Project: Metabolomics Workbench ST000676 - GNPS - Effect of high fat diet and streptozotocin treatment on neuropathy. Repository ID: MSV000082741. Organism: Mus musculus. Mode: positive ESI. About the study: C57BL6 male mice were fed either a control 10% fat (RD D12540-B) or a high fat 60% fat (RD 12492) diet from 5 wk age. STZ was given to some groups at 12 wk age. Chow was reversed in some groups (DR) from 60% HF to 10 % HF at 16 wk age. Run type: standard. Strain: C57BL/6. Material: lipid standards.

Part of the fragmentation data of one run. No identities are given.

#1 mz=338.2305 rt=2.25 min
M/Z:
59.062 60.061 60.066 60.084 205.090 279.095
Intensity:
1.00 0.08 0.15 0.34 0.06 0.05

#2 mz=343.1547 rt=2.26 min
M/Z:
163.080 256.162 302.143 308.259 308.280 326.260 326.273
Intensity:
0.17 0.07 1.00 0.28 0.05 0.13 0.37

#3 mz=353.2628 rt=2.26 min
M/Z:
74.098 75.099 128.955
Intensity:
0.76 0.17 1.00

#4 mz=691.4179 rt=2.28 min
M/Z:
301.144 413.268 631.311 691.418
Intensity:
0.29 1.00 0.03 0.40

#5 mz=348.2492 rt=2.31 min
M/Z:
81.071 86.094 97.104 98.986 109.104 111.040 113.059 117.073 137.130 169.087 174.984 174.994 176.993 177.068 224.204 239.240 245.220 253.010 281.241 295.224 313.237 313.274 331.008 331.172 331.229 331.285 331.326 348.254
Intensity:
0.06 0.03 0.04 0.12 0.02 0.02 0.06 0.02 0.03 0.03 0.05 0.03 0.04 0.03 0.02 0.10 0.03 0.02 0.03 0.03 0.06 0.69 0.28 0.03 0.04 0.40 0.03 1.00

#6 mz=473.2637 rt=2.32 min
M/Z:
59.063 88.116 217.051 278.949 283.112 301.146 308.933 308.954 352.932 354.875 368.849 410.950 411.015 412.934 412.994 413.016 413.115 413.241 413.263 414.270 414.281 415.266 429.002 473.269
Intensity:
0.09 0.04 0.02 0.02 0.03 0.11 0.02 0.02 0.02 0.03 0.03 0.03 0.04 0.02 0.02 0.01 0.03 0.02 0.27 0.09 0.11 0.02 0.02 1.00

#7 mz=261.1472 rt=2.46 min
M/Z:
98.976 99.979 140.003 141.035 159.035 160.002 226.117 261.145
Intensity:
1.00 0.33 0.15 0.14 0.15 0.52 0.26 0.09

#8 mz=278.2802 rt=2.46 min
M/Z:
98.976 149.023 158.011 205.087 218.033 237.098 243.125
Intensity:
0.08 1.00 0.29 0.30 0.06 0.06 0.08

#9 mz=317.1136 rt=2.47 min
M/Z:
88.112 98.975 102.129 210.990 256.968 275.166 317.117
Intensity:
0.04 0.06 0.02 0.03 0.43 0.08 1.00

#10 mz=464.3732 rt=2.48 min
M/Z:
74.098 171.140 429.340 447.116 464.375
Intensity:
0.45 0.03 0.07 0.09 1.00

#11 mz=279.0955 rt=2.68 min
M/Z:
121.029 149.023 205.086
Intensity:
0.04 1.00 0.13

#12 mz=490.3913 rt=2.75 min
M/Z:
83.081 100.110 100.127 417.223
Intensity:
0.05 1.00 0.16 0.55

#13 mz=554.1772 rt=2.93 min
M/Z:
207.031 223.063 266.999 281.051 297.084 355.070 371.102 519.135 537.151 554.178
Intensity:
0.07 0.20 0.13 0.17 0.06 0.55 1.00 0.05 0.12 0.35

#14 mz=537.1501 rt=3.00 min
M/Z:
73.051 128.949 223.061 223.076 266.998 267.010 281.049 282.041 326.962 341.028 355.051 355.072 370.873 371.103 372.925 392.837 412.842 412.907 414.871 414.996 416.051 416.934 430.925 456.907 476.922 496.286 504.109 520.137
Intensity:
0.03 0.09 0.11 0.09 0.15 0.08 0.15 0.03 0.05 0.12 0.04 0.63 0.07 1.00 0.04 0.04 0.06 0.08 0.04 0.06 0.04 0.06 0.04 0.08 0.08 0.06 0.15 0.20

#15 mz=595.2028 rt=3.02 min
M/Z:
59.064 128.950 256.963 317.123 342.978 470.916 488.068 490.878 532.825 532.968 533.012 534.871 535.132 535.220 550.885 560.405 576.868 595.205
Intensity:
0.14 0.01 0.01 0.07 0.01 0.03 0.03 0.02 0.05 0.01 0.03 0.03 0.04 0.05 0.04 0.03 0.04 1.00

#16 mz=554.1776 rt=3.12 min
M/Z:
207.032 223.062 266.998 281.051 297.083 355.069 371.103 445.130 478.223 494.258 519.131 519.145 537.169
Intensity:
0.12 0.21 0.08 0.19 0.06 0.43 1.00 0.09 0.03 0.12 0.03 0.08 0.08

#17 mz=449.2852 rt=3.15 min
M/Z:
59.063 315.226 367.281 389.270 449.283
Intensity:
1.00 0.04 0.39 0.07 0.16

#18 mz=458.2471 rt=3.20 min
M/Z:
88.113 113.958 145.975 153.016 157.976 165.093 169.975 180.104 205.994 291.222 315.176 315.188 322.174 324.187 324.216 327.296 342.185 398.233 398.287 398.307 423.305 423.345 440.231 440.260 440.330 441.321 441.354 458.243
Intensity:
0.09 0.01 0.01 0.05 0.01 0.03 0.03 0.01 0.10 0.01 0.05 0.04 0.02 0.24 0.05 0.18 0.01 0.06 0.03 0.06 0.03 0.02 0.12 0.07 0.01 0.14 0.02 1.00

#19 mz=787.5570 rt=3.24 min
M/Z:
309.205 309.221 397.292 401.259 443.268 635.499 635.522 653.475 653.513 695.508 727.537 787.563
Intensity:
0.07 0.04 0.05 0.05 0.55 0.04 0.02 0.03 0.07 0.02 0.24 1.00

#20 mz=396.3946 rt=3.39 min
M/Z:
59.063 118.085 118.124 295.190 396.397
Intensity:
0.77 0.06 0.04 0.05 1.00

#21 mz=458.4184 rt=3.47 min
M/Z:
88.113 153.017 315.178 398.299 423.320 441.321 458.422
Intensity:
0.86 0.07 0.26 0.24 0.20 0.70 1.00

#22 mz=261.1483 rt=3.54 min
M/Z:
54.988 98.974 99.981 100.969 113.062 139.002 140.000 141.005 142.092 158.995 159.033 160.000 160.036 200.024 201.024 201.058 219.120 220.062 220.075 226.152
Intensity:
0.07 1.00 0.51 0.04 0.06 0.07 0.33 0.41 0.07 0.48 0.57 0.14 0.17 0.15 0.04 0.34 0.09 0.09 0.06 0.18

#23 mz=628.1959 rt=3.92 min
M/Z:
207.031 223.063 241.074 266.998 281.050 297.082 341.017 355.069 371.100 429.087 445.120 593.161 611.169 628.196
Intensity:
0.04 0.20 0.04 0.14 0.15 0.06 0.14 0.75 1.00 0.14 0.26 0.08 0.07 0.85

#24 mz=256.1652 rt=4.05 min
M/Z:
59.058 84.082 85.040 89.060 97.061 105.035 113.949 117.092 119.079 127.084 131.970 133.087 133.095 137.055 140.108 154.968 154.979 163.075 173.129 195.129 195.952 214.151 238.179 239.125 239.142 239.174 256.166
Intensity:
0.07 0.17 0.05 0.09 0.04 0.35 0.18 0.07 0.04 0.32 0.06 0.08 0.04 0.05 0.03 0.04 0.11 1.00 0.05 0.07 0.06 0.21 0.06 0.30 0.53 0.06 0.72

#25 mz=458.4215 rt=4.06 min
M/Z:
57.075 59.064 60.083 88.113 109.100 133.090 153.019 165.089 225.220 315.177 315.193 398.285 414.060 416.307 423.351 423.384 441.309 441.330 441.383
Intensity:
0.04 0.03 0.04 1.00 0.06 0.07 0.09 0.06 0.04 0.08 0.11 0.23 0.09 0.18 0.09 0.12 0.34 0.52 0.12

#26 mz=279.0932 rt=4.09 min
M/Z:
121.028 149.023 205.085
Intensity:
0.04 1.00 0.13

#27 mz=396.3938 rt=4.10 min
M/Z:
59.062 88.108 118.085 128.957 295.191 338.344 361.300 361.364 379.299 379.320 396.397
Intensity:
0.69 0.03 0.05 0.04 0.07 0.04 0.04 0.04 0.03 0.04 1.00

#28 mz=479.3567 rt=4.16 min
M/Z:
88.113 89.116
Intensity:
1.00 0.22

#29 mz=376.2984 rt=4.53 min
M/Z:
71.087 83.085 85.102 88.110 97.076 128.949 138.087 256.966 267.267 285.272 293.195 315.926 315.995 341.182 341.205 341.224 341.271 341.303 359.217 359.317 359.350 376.301
Intensity:
0.03 0.02 0.03 0.02 0.03 0.02 0.02 0.19 0.20 0.06 0.02 0.02 0.04 0.03 0.03 0.04 0.07 0.60 0.02 0.58 0.13 1.00

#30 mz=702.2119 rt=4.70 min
M/Z:
207.032 223.063 266.999 281.053 297.083 315.094 341.019 355.070 371.102 429.090 445.121 463.133 503.103 519.142 651.146 667.177 685.186 702.215
Intensity:
0.02 0.08 0.06 0.10 0.07 0.02 0.15 0.34 0.41 0.28 0.30 0.01 0.01 0.03 0.02 0.12 0.02 1.00

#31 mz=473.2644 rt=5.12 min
M/Z:
59.064 353.150 413.267 414.295 415.276 429.017 437.333 473.262
Intensity:
0.11 0.03 0.66 0.08 0.14 0.06 0.06 1.00

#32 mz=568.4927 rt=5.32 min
M/Z:
88.078 88.112 377.135 439.217 495.251 524.154 551.341 568.487
Intensity:
0.01 0.24 0.03 0.06 0.02 0.02 0.15 1.00

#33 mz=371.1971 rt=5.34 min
M/Z:
59.063 111.039 111.047 129.053 147.066 197.095 259.190 267.004 268.256 268.977 354.350 354.370 355.075 371.192
Intensity:
0.41 0.06 0.08 0.70 0.41 0.05 0.26 0.09 0.18 0.23 0.07 0.10 0.07 1.00

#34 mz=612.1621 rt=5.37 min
M/Z:
128.955 207.030 223.063 265.013 266.998 281.052 297.083 299.064 341.020 355.068 371.100 373.068 400.991 487.069 505.083 595.125 595.165 612.167
Intensity:
0.02 0.10 0.24 0.04 0.04 0.42 0.24 0.06 0.03 0.45 0.11 0.02 0.04 0.10 0.04 0.02 0.03 1.00

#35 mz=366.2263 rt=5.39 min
M/Z:
88.113
Intensity:
1.00

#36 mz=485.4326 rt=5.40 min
M/Z:
59.063 71.059 109.025 207.101 324.233 425.019 483.905 485.432
Intensity:
0.30 0.01 0.01 0.01 0.06 0.02 0.02 1.00

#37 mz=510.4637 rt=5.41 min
M/Z:
59.063 88.108 182.122 184.070 184.080 223.099 452.409 452.435 469.334 469.364 493.391 510.465
Intensity:
0.12 0.02 0.01 0.01 0.03 0.03 0.02 0.01 0.17 0.01 0.06 1.00

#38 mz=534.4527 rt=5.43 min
M/Z:
88.113 363.158 363.176 419.225 419.243 439.132 475.293 517.249 517.324 517.348 517.371 534.455
Intensity:
0.42 0.03 0.04 0.05 0.05 0.16 0.31 0.06 0.10 0.12 0.02 1.00

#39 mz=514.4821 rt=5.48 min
M/Z:
88.113 113.058 171.031 219.172 227.078 247.124 271.956 291.154 413.251 413.263 413.276 423.315 454.347 465.361 479.393 497.368 497.402 514.482
Intensity:
0.47 0.10 0.01 0.02 0.03 0.10 0.03 0.03 0.07 0.16 0.04 0.02 0.02 0.02 0.05 0.19 0.02 1.00

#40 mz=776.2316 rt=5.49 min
M/Z:
207.030 223.064 266.999 281.052 297.083 341.019 355.070 371.103 389.113 415.035 429.091 445.122 503.109 519.141 725.172 741.195 776.235
Intensity:
0.01 0.04 0.03 0.09 0.04 0.08 0.23 0.26 0.02 0.01 0.13 0.15 0.10 0.04 0.01 0.13 1.00

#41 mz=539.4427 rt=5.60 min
M/Z:
59.062 71.065 88.113 208.133 261.113 281.050 481.255 522.425 539.441
Intensity:
0.14 0.03 0.13 0.01 0.04 0.01 0.02 0.03 1.00

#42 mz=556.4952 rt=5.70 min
M/Z:
88.113 177.118 225.117 269.093 371.227 419.376 504.220 515.346 521.381 539.377 539.413 539.425 556.493
Intensity:
0.29 0.01 0.01 0.01 0.05 0.02 0.01 0.02 0.03 0.02 0.01 0.03 1.00

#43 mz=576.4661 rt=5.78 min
M/Z:
149.021 205.088 250.110 268.119 279.156 280.157 281.168 433.335 502.394 520.404 531.416 576.464
Intensity:
0.03 0.03 0.03 0.04 0.06 0.04 0.05 0.04 0.10 0.97 0.04 1.00

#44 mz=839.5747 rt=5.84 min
M/Z:
449.364 579.537 822.553 839.581
Intensity:
0.13 1.00 0.15 0.47

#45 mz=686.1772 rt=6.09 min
M/Z:
149.023 207.031 223.064 267.000 279.157 281.051 297.082 341.012 355.071 371.101 373.082 391.286 429.092 447.103 669.156 686.185
Intensity:
0.02 0.03 0.08 0.04 0.04 0.18 0.07 0.02 0.46 0.38 0.03 0.10 0.09 0.02 0.04 1.00

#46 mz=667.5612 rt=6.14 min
M/Z:
59.068 371.326 667.562
Intensity:
0.06 0.03 1.00

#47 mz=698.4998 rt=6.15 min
M/Z:
119.085 135.079 364.173 413.320 681.452 681.478 681.508 698.494
Intensity:
0.15 0.04 0.08 0.08 0.54 0.71 0.03 1.00

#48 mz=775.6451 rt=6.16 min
M/Z:
184.073 717.591 775.641
Intensity:
0.17 1.00 0.23

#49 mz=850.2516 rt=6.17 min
M/Z:
221.083 223.065 266.997 281.051 297.084 341.018 355.070 371.102 415.032 429.091 445.122 463.135 503.108 519.140 577.123 815.213 847.549 850.254
Intensity:
0.01 0.02 0.03 0.06 0.02 0.07 0.26 0.21 0.01 0.10 0.13 0.01 0.04 0.02 0.02 0.13 0.01 1.00

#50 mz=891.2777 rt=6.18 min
M/Z:
59.063 184.076 717.593 891.280
Intensity:
0.03 0.02 0.17 1.00

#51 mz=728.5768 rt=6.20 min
M/Z:
184.072 556.488 556.512 680.497 680.530 717.593 728.577
Intensity:
0.16 0.04 0.07 0.16 0.05 1.00 0.32
